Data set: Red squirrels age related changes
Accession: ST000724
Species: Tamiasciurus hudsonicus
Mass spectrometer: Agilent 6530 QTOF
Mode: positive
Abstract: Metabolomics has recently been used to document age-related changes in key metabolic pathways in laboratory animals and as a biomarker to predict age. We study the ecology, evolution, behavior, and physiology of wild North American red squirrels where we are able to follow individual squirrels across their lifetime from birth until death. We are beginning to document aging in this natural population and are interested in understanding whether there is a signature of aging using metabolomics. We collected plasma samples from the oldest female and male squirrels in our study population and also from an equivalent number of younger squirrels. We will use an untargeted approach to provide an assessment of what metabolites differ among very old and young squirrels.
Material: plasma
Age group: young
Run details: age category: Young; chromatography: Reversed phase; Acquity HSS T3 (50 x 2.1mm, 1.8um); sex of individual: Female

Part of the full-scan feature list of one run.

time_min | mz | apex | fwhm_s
10.35 | 253.109 | 3.6e3 | 4
10.35 | 250.148 | 3.0e3 | 5
10.36 | 305.212 | 4.8e3 | 4
10.39 | 207.159 | 7.2e3 | 5
10.40 | 275.103 | 3.4e3 | 4
10.40 | 131.107 | 2.9e3 | 6
10.42 | 305.137 | 3.8e3 | 3
10.45 | 195.102 | 3.0e3 | 9
10.52 | 609.311 | 3.5e3 | 4
10.53 | 207.099 | 2.8e3 | 4
10.54 | 207.158 | 5.5e3 | 5
10.55 | 245.140 | 3.5e3 | 5
10.56 | 285.132 | 8.8e3 | 5
10.60 | 130.066 | 4.9e3 | 5
10.60 | 212.070 | 4.0e3 | 6
10.60 | 305.138 | 3.1e3 | 4
10.65 | 227.126 | 5.1e3 | 5
10.67 | 260.024 | 3.0e3 | 8
10.70 | 497.143 | 1.6e4 | 5
10.70 | 492.187 | 4.3e3 | 5
10.71 | 299.129 | 1.2e4 | 5
10.71 | 630.257 | 5.4e3 | 5
10.71 | 116.029 | 3.1e3 | 368
10.74 | 250.148 | 6.5e3 | 5
10.75 | 186.149 | 8.1e3 | 5
10.76 | 315.196 | 3.8e3 | 5
10.80 | 569.315 | 1.7e4 | 4
10.80 | 564.360 | 8.1e3 | 4
10.80 | 547.332 | 6.3e3 | 5
10.80 | 296.153 | 6.2e3 | 4
10.81 | 233.080 | 9.0e3 | 4
10.83 | 179.105 | 9.2e3 | 5
10.83 | 83.050 | 4.0e3 | 5
10.86 | 392.704 | 3.4e3 | 5
10.86 | 315.146 | 3.9e3 | 5
10.87 | 337.127 | 5.4e3 | 5
10.88 | 237.111 | 1.4e4 | 8
10.88 | 197.117 | 3.2e3 | 5
10.89 | 247.095 | 5.5e3 | 5
10.91 | 183.100 | 3.1e3 | 6
10.93 | 189.112 | 1.3e4 | 9
10.94 | 125.096 | 1.1e4 | 8
10.94 | 415.165 | 5.1e3 | 6
10.94 | 268.087 | 4.0e3 | 8
10.94 | 203.128 | 3.2e3 | 8
10.95 | 185.117 | 1.8e4 | 8
10.95 | 134.547 | 8.0e3 | 8
10.95 | 284.058 | 6.0e3 | 9
10.95 | 97.101 | 3.9e3 | 8
10.95 | 153.092 | 2.9e3 | 8
10.95 | 283.051 | 2.9e3 | 9
10.96 | 206.139 | 8.0e3 | 8
10.96 | 227.062 | 6.3e3 | 9
10.96 | 421.181 | 3.7e3 | 5
11.04 | 230.051 | 4.3e3 | 6
11.04 | 235.029 | 3.7e3 | 6
11.05 | 189.023 | 6.9e3 | 6
11.05 | 236.015 | 5.1e3 | 6
11.05 | 253.068 | 4.6e3 | 6
11.05 | 115.528 | 4.1e3 | 6
11.05 | 277.041 | 4.0e3 | 7
11.05 | 195.040 | 3.6e3 | 5
11.05 | 339.092 | 3.0e3 | 4
11.06 | 246.022 | 9.8e3 | 6
11.06 | 653.334 | 3.7e3 | 5
11.06 | 338.163 | 4.0e3 | 5
11.15 | 218.139 | 4.1e3 | 7
11.15 | 293.138 | 3.4e3 | 5
11.15 | 509.165 | 3.0e3 | 6
11.16 | 201.112 | 8.1e3 | 8
11.24 | 383.168 | 4.9e3 | 5
11.24 | 169.122 | 3.1e3 | 6
11.25 | 209.095 | 1.3e4 | 6
11.25 | 151.051 | 4.2e3 | 5
11.25 | 193.120 | 3.4e3 | 6
11.26 | 151.053 | 4.6e3 | 4
11.26 | 227.126 | 1.7e4 | 10
11.26 | 237.110 | 4.3e3 | 7
11.28 | 195.100 | 1.2e4 | 8
11.28 | 504.253 | 7.3e3 | 5
11.29 | 155.107 | 7.9e3 | 8
11.32 | 217.048 | 1.5e4 | 5
11.32 | 613.340 | 1.0e4 | 4
11.32 | 318.166 | 7.7e3 | 4
11.32 | 608.385 | 6.2e3 | 4
11.32 | 307.172 | 4.9e3 | 5
11.32 | 591.360 | 4.4e3 | 4
11.32 | 699.593 | 3.2e3 | 5
11.33 | 163.040 | 7.4e3 | 5
11.33 | 699.845 | 3.9e3 | 6
11.34 | 622.058 | 3.2e3 | 5
11.35 | 401.194 | 2.8e3 | 5
11.36 | 621.807 | 3.5e3 | 5
11.36 | 379.210 | 3.2e3 | 5
11.39 | 302.196 | 5.1e3 | 5
11.39 | 463.194 | 4.1e3 | 5
11.40 | 265.179 | 3.3e3 | 5
11.46 | 135.116 | 2.9e3 | 6
11.46 | 369.154 | 5.2e3 | 7
11.51 | 229.141 | 4.3e3 | 6
11.56 | 360.176 | 7.4e3 | 5
11.56 | 184.991 | 3.7e3 | 45
11.56 | 697.363 | 3.5e3 | 4
11.56 | 509.166 | 3.2e3 | 5
11.56 | 357.699 | 3.0e3 | 5
11.56 | 349.188 | 2.9e3 | 5
11.57 | 293.139 | 3.5e3 | 6
11.57 | 209.115 | 2.9e3 | 12
11.58 | 197.115 | 1.0e4 | 5
11.58 | 157.122 | 7.2e3 | 5
11.58 | 273.161 | 6.0e3 | 5
11.58 | 179.071 | 3.5e3 | 6
11.59 | 139.112 | 6.9e3 | 5
11.66 | 315.196 | 5.8e3 | 6
11.66 | 791.339 | 5.6e3 | 6
11.67 | 549.232 | 4.9e3 | 6
11.67 | 223.096 | 3.8e3 | 13
11.68 | 363.217 | 4.0e3 | 5
11.71 | 369.154 | 7.5e3 | 6
11.71 | 131.050 | 4.2e3 | 5
11.71 | 267.123 | 7.3e3 | 5
11.71 | 311.150 | 3.2e3 | 6
11.72 | 227.127 | 2.9e3 | 6
11.75 | 211.095 | 1.0e4 | 5
11.75 | 171.102 | 3.9e3 | 5
11.76 | 383.169 | 3.8e3 | 6
11.76 | 343.176 | 3.7e3 | 5
11.80 | 283.059 | 7.7e3 | 5
11.80 | 340.179 | 7.7e3 | 4
11.80 | 657.367 | 7.1e3 | 4
11.80 | 337.699 | 4.8e3 | 4
11.80 | 318.196 | 2.9e3 | 6
11.81 | 261.077 | 9.7e3 | 5
11.81 | 329.187 | 5.7e3 | 4
11.81 | 652.412 | 4.0e3 | 4
11.81 | 635.387 | 2.9e3 | 4
11.84 | 779.056 | 3.2e3 | 5
11.86 | 584.544 | 9.0e3 | 5
11.86 | 584.294 | 7.8e3 | 4
11.86 | 190.087 | 5.7e3 | 5
11.86 | 213.067 | 5.3e3 | 6
11.86 | 778.721 | 3.0e3 | 5
11.86 | 585.048 | 3.0e3 | 5
11.87 | 191.085 | 9.1e3 | 5
11.87 | 212.069 | 3.9e3 | 6
11.89 | 209.116 | 4.6e3 | 8
11.91 | 143.960 | 4.2e3 | 148
11.92 | 548.315 | 4.7e3 | 5
11.92 | 286.111 | 3.9e3 | 5
11.92 | 125.096 | 3.3e3 | 6
11.93 | 183.100 | 7.0e3 | 5
11.93 | 143.107 | 4.2e3 | 5
11.94 | 369.155 | 4.0e3 | 6
11.95 | 149.003 | 3.2e3 | 245
11.98 | 261.076 | 6.8e3 | 6
11.98 | 283.061 | 4.2e3 | 5
12.00 | 360.208 | 2.8e3 | 5
12.01 | 382.190 | 1.1e4 | 4
12.01 | 379.711 | 5.2e3 | 5
12.01 | 371.197 | 4.2e3 | 5
12.01 | 741.387 | 2.8e3 | 5
12.03 | 361.149 | 2.8e3 | 5
12.05 | 273.655 | 1.1e4 | 5
12.06 | 223.097 | 3.3e3 | 11
12.08 | 565.796 | 3.8e3 | 4
12.08 | 566.294 | 2.9e3 | 5
12.09 | 413.122 | 8.3e3 | 5
12.09 | 408.166 | 4.8e3 | 5
12.11 | 209.084 | 4.5e3 | 5
12.12 | 177.056 | 3.8e3 | 5
12.17 | 188.071 | 1.1e4 | 5
12.22 | 143.961 | 4.7e3 | 28
12.24 | 362.193 | 7.5e3 | 5
12.24 | 359.714 | 5.3e3 | 5
12.24 | 351.201 | 5.1e3 | 5
12.24 | 701.394 | 3.7e3 | 4
12.25 | 340.210 | 3.7e3 | 5
12.27 | 169.122 | 2.8e3 | 7
12.28 | 253.143 | 1.1e4 | 6
12.28 | 451.159 | 3.8e3 | 5
12.28 | 213.150 | 2.9e3 | 3
12.29 | 209.117 | 6.9e3 | 7
12.29 | 317.212 | 5.6e3 | 5
12.30 | 551.247 | 7.7e3 | 6
12.30 | 299.200 | 3.6e3 | 5
12.31 | 227.129 | 3.0e3 | 3
12.31 | 249.112 | 1.1e4 | 5
12.32 | 223.095 | 1.4e4 | 6
12.32 | 151.076 | 7.9e3 | 11
12.33 | 183.101 | 5.2e3 | 7
12.33 | 143.960 | 4.4e3 | 17
12.33 | 165.092 | 2.9e3 | 7
12.34 | 251.138 | 7.0e3 | 6
12.35 | 334.222 | 3.0e3 | 6
12.37 | 416.265 | 5.4e3 | 5
12.38 | 197.116 | 3.9e3 | 7
12.41 | 404.203 | 1.2e4 | 4
12.41 | 393.211 | 4.1e3 | 4
12.41 | 382.220 | 3.9e3 | 4
12.42 | 401.725 | 7.7e3 | 5
